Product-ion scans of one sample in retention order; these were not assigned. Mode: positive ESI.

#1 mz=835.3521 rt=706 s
strong (>30%): 181.1013 209.0963
medium (5-30%): 120.0812 165.0700 166.0780 194.0727 210.0998 226.1228
weak (<5%): 134.0965 167.0824 182.1048 184.1118 191.0853 219.0921 227.1262 653.2772 827.3818 833.4406

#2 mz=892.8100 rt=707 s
strong (>30%): 212.0071 214.0052 225.0914 240.1020 689.7257 690.2274 690.7206 699.2324 704.7266
medium (5-30%): 161.0922 189.0873 207.1133 224.1074 241.1056 242.1175 667.7176 672.7124 673.2096 676.2326 680.7151 681.2152 681.7177 682.2177 682.7227 686.7098 691.2239 696.2111 698.2327 698.7302 699.7317 712.7350 713.2292 770.2700 770.7734 803.2575 804.7568

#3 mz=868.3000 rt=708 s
strong (>30%): 181.1013 209.0963
medium (5-30%): 120.0811 165.0701 166.0779 182.1047 194.0729 210.0997 226.1227 848.4010 857.9014
weak (<5%): 167.0825 184.1123 191.0859 212.1075 214.0055 219.0917 227.1269 848.9011 849.3994 849.9008 850.4041 857.3984 858.4020 858.8992

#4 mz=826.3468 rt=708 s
strong (>30%): 181.1013 209.0963
medium (5-30%): 120.0813 165.0701 166.0780 194.0729 210.0996 226.1227
weak (<5%): 134.0967 179.0853 182.1050 184.1122 191.0857 219.0921 227.1261

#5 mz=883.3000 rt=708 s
strong (>30%): 209.0964
medium (5-30%): 165.0695 166.0777 181.1015 189.0872 197.0964 207.1133 210.0996 212.0072 214.0049 224.1073 225.0911 226.1229 242.1179 624.7036 672.7115 675.7314 676.2223 676.7217 680.7164 681.2210 681.7119 682.2164 689.2220 689.7251 690.2275 690.7244 691.2250 695.7219 698.2355 698.7349 699.2388 699.7355 704.2291 704.7304 804.3345

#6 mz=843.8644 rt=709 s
strong (>30%): 209.0964
medium (5-30%): 120.0812 165.0699 166.0780 181.1014 194.0728 210.0997 226.1228
weak (<5%): 134.0965 182.1048 184.1124 191.0856 219.0919 227.1273 653.7823 756.3141 834.3839

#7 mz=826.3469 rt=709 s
strong (>30%): 181.1013 209.0963
medium (5-30%): 120.0812 165.0701 166.0778 182.1049 194.0729 210.0996 226.1226
weak (<5%): 134.0967 167.0820 184.1120 191.0854 219.0910 227.1266

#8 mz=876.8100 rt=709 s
strong (>30%): 181.1013 209.0963
medium (5-30%): 165.0701 166.0779 182.1049 194.0731 210.0998 226.1227
weak (<5%): 167.0824 184.1121 191.0856 214.0048 219.0916 225.0912 227.1266

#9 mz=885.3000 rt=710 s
strong (>30%): 181.1015 209.0964
medium (5-30%): 165.0704 166.0774 194.0729 207.1135 210.0997 212.0075 214.0052 224.1073 225.0919 226.1228 242.1183 681.7156 682.2183 690.2281 690.7231 699.2311 699.7316 704.7249 711.2387 796.2678 796.7720 804.3329 805.3374 806.3269 807.3260
weak (<5%): 161.0924 182.1045 227.1263 318.1446 667.7220 676.7218 677.2272 689.7236 795.7684

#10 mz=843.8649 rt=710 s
strong (>30%): 209.0964
medium (5-30%): 120.0813 165.0701 166.0780 181.1014 194.0729 210.0997 226.1229
weak (<5%): 134.0966 182.1047 184.1122 191.0859 219.0924 227.1264 756.3165

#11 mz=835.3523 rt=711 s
strong (>30%): 181.1014 209.0964
medium (5-30%): 120.0812 165.0700 166.0780 194.0728 210.0997 226.1228
weak (<5%): 134.0964 167.0828 182.1050 184.1125 191.0858 219.0927 227.1256

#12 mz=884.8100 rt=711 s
strong (>30%): 209.0963
medium (5-30%): 165.0700 166.0777 181.1014 182.1050 194.0729 207.1135 210.0999 212.0070 214.0051 224.1071 225.0916 226.1229 242.1170 682.2177 691.2266 698.7357 699.2333 699.7322 796.2655 804.3324 805.3497 806.3287
weak (<5%): 161.0922 191.0861 197.0961 227.1259 318.1450 667.2185 668.2183 676.2285 690.2287 690.7273 710.7350 795.7693

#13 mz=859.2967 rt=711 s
strong (>30%): 181.1014 209.0964
medium (5-30%): 120.0810 165.0700 166.0781 194.0727 210.0992 226.1233 841.3851 841.8894 842.3897 842.8881 848.3983 848.8983 849.3950 849.8946 850.3911 850.8978 851.4008 857.4029
weak (<5%): 182.1050 191.0857 212.1076 219.0917 227.1266

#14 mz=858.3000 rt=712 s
strong (>30%): 181.1014 209.0964
medium (5-30%): 120.0810 165.0702 166.0780 194.0728 210.0993 226.1227 841.3868 841.8894 842.3937 842.8872 848.3976 848.8982 849.3976 849.9058 850.3990 850.8929
weak (<5%): 182.1053 191.0857 219.0924 826.3741 851.3973 855.9034 856.4008

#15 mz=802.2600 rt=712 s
strong (>30%): 120.0812 209.0965
medium (5-30%): 166.0778 181.1013 207.1134 210.0996 212.0073 214.0050 226.1228 672.2072 672.7098 674.2769 681.2173 681.7189 690.7255
weak (<5%): 121.0846 161.0917 165.0707 189.0876 227.1259 318.1447 561.2164 570.2263 575.2172 649.7072 653.7056 658.7053 667.7237 676.2229 676.7280 689.7283 690.2382 698.2368 699.2271 699.7392 704.2156

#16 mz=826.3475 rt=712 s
strong (>30%): 181.1014 209.0964
medium (5-30%): 120.0812 165.0700 166.0780 182.1046 194.0727 210.0997 226.1228
weak (<5%): 134.0965 167.0813 184.1120 191.0855 219.0910 227.1262

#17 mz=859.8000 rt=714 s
strong (>30%): 181.1013 209.0964
medium (5-30%): 120.0813 165.0701 166.0780 210.0997 226.1226 841.3900 848.3981 848.8981 849.3980 850.3964 857.9011
weak (<5%): 182.1051 184.1119 194.0730 212.1069 219.0914 841.8900 842.3875 849.8956 850.8984 857.4057

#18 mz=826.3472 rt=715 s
strong (>30%): 181.1013 209.0964
medium (5-30%): 120.0812 165.0701 166.0780 194.0729 210.0998 226.1227
weak (<5%): 134.0964 167.0823 182.1049 184.1127 191.0854 219.0927 227.1260

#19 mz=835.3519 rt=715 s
strong (>30%): 181.1014 209.0964
medium (5-30%): 120.0812 165.0701 166.0779 194.0728 210.0997 226.1227
weak (<5%): 134.0968 167.0831 182.1047 184.1124 191.0859 219.0922 227.1266

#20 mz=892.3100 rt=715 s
strong (>30%): 209.0957 212.0073 214.0049 225.0907 240.1019 681.7199 690.7255 699.2326 781.2411 781.7397 782.2316 803.2571 803.7534 804.2520 812.2560 812.7555 813.2575
medium (5-30%): 189.0872 207.1129 224.1069 242.1178 668.2214 681.2173 682.2187 682.7235 689.7243 690.2282 691.2222 698.2321 698.7362 699.7324 704.7213 770.7654 779.2816 791.2451 804.7527

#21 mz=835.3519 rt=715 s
strong (>30%): 181.1014 209.0964
medium (5-30%): 120.0812 165.0702 166.0780 182.1047 194.0730 210.0997 226.1230
weak (<5%): 134.0968 167.0823 184.1125 191.0853 219.0919 227.1266

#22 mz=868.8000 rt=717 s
strong (>30%): 181.1014 209.0964
medium (5-30%): 120.0812 165.0702 166.0780 182.1049 194.0731 210.0997 226.1229
weak (<5%): 167.0820 184.1125 191.0858 195.0772 211.1024 212.1074 214.0047 219.0919 227.1261

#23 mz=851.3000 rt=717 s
strong (>30%): 209.0965
medium (5-30%): 120.0811 165.0702 166.0780 181.1015 194.0731 210.1002 226.1233 831.4525 841.3955 841.8895 842.3864 842.8841 848.8988 849.4081
weak (<5%): 182.1043 212.1079 832.4515 834.8814 835.3845 840.8918 843.3972 843.8903 848.3892

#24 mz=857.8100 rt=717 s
strong (>30%): 181.1014 209.0965
medium (5-30%): 120.0812 165.0701 166.0780 182.1051 194.0729 210.0999 226.1230 841.8914 848.3947 848.9004 849.3963
weak (<5%): 184.1126 191.0857 212.1073 219.0919 227.1260 841.3906 849.8948 850.3992

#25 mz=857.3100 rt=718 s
strong (>30%): 181.1015 209.0965
medium (5-30%): 120.0813 165.0704 166.0781 194.0733 210.0998 226.1229 848.3994 848.8979 849.3993
weak (<5%): 182.1051 184.1126 191.0860 212.1079 219.0922 841.3923 841.8905 849.9020 850.3998

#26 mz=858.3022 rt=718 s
strong (>30%): 181.1014 209.0964
medium (5-30%): 120.0812 165.0702 166.0780 194.0731 210.0996 226.1230 849.3981
weak (<5%): 182.1047 184.1122 191.0856 195.0791 212.1073 219.0921 227.1258 841.3907 841.8842 848.8961 850.3949

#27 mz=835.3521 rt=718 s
strong (>30%): 181.1014 209.0964
medium (5-30%): 120.0812 165.0701 166.0780 182.1047 194.0728 210.0998 226.1227
weak (<5%): 134.0966 167.0824 184.1124 191.0854 219.0920 227.1254

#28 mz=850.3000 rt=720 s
strong (>30%): 181.1013 209.0964
medium (5-30%): 120.0809 165.0703 166.0780 182.1054 194.0730 210.0997 226.1232 831.4467 841.3895 841.8912 842.3943 848.3934
weak (<5%): 227.1262 832.4530 842.8893 843.3961

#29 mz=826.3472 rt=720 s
strong (>30%): 181.1013 209.0964
medium (5-30%): 120.0813 165.0702 166.0780 194.0728 210.0997 226.1230
weak (<5%): 134.0965 182.1051 184.1125 191.0855 219.0919 227.1257

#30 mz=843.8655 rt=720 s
strong (>30%): 209.0964
medium (5-30%): 165.0701 166.0780 181.1013 194.0730 210.0997 226.1227
weak (<5%): 120.0813 134.0966 182.1049 184.1121 191.0853 219.0918 227.1265 618.7675 653.7754 756.3151

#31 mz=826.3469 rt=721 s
strong (>30%): 181.1013 209.0964
medium (5-30%): 120.0812 165.0703 166.0779 182.1049 194.0727 210.0996 226.1227
weak (<5%): 134.0966 167.0822 191.0857 211.1025 219.0917 227.1264

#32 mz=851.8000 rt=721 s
strong (>30%): 181.1014 209.0965
medium (5-30%): 120.0811 165.0701 166.0782 182.1047 191.0864 194.0728 210.0997 226.1230 773.3032 841.3908 841.8871 842.3886 849.4030
weak (<5%): 764.2925 831.4479 834.8823 843.3762

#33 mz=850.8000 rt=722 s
strong (>30%): 181.1014 209.0965
medium (5-30%): 120.0809 165.0700 166.0780 194.0735 210.0998 226.1234 831.4511 841.3885 841.8966 842.3866 848.4003 848.8976
weak (<5%): 182.1047 191.0858 227.1267 832.4410

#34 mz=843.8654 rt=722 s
strong (>30%): 209.0963
medium (5-30%): 120.0812 165.0701 166.0779 181.1013 182.1049 194.0728 210.0996 226.1228
weak (<5%): 134.0966 184.1123 191.0857 219.0923 227.1264 756.3145 756.8237

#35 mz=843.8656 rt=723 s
strong (>30%): 209.0964
medium (5-30%): 120.0813 165.0701 166.0781 181.1014 194.0730 210.0998 226.1228
weak (<5%): 134.0967 182.1048 184.1122 191.0854 219.0923 227.1259 756.3160

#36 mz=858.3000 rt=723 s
strong (>30%): 181.1014 209.0964
medium (5-30%): 120.0813 165.0702 166.0780 182.1049 194.0729 210.0997 226.1229
weak (<5%): 167.0830 184.1124 191.0859 212.1074 219.0924 227.1267 841.3876 848.3983 848.8984 849.4001 849.9028

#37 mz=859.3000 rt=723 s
strong (>30%): 181.1015 209.0964
medium (5-30%): 120.0813 165.0700 166.0780 182.1050 191.0858 194.0728 210.0999 226.1230
weak (<5%): 167.0826 184.1122 212.1078 219.0914 227.1265 841.8944 848.3948 848.8973 849.4029 849.8934

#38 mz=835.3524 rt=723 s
strong (>30%): 181.1014 209.0964
medium (5-30%): 120.0813 165.0701 166.0779 182.1045 194.0730 210.0998 226.1228
weak (<5%): 134.0966 167.0827 184.1122 191.0856 219.0923 227.1263

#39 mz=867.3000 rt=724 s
strong (>30%): 181.1014 209.0964
medium (5-30%): 120.0813 165.0702 166.0779 182.1051 194.0730 210.0997 226.1229
weak (<5%): 167.0817 184.1124 191.0859 219.0919 227.1259

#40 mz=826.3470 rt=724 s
strong (>30%): 181.1014 209.0964
medium (5-30%): 120.0812 165.0701 166.0780 194.0727 210.0997 226.1228
weak (<5%): 134.0965 182.1048 184.1126 191.0856 219.0923 227.1265 653.2789

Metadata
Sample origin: Theonella swinhoei
Instrument: Q Exactive
Preparation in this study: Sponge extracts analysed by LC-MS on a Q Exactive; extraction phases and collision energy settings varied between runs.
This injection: extract: 2-phase extraction
Project: Theonella swinhoei (white chemotype)
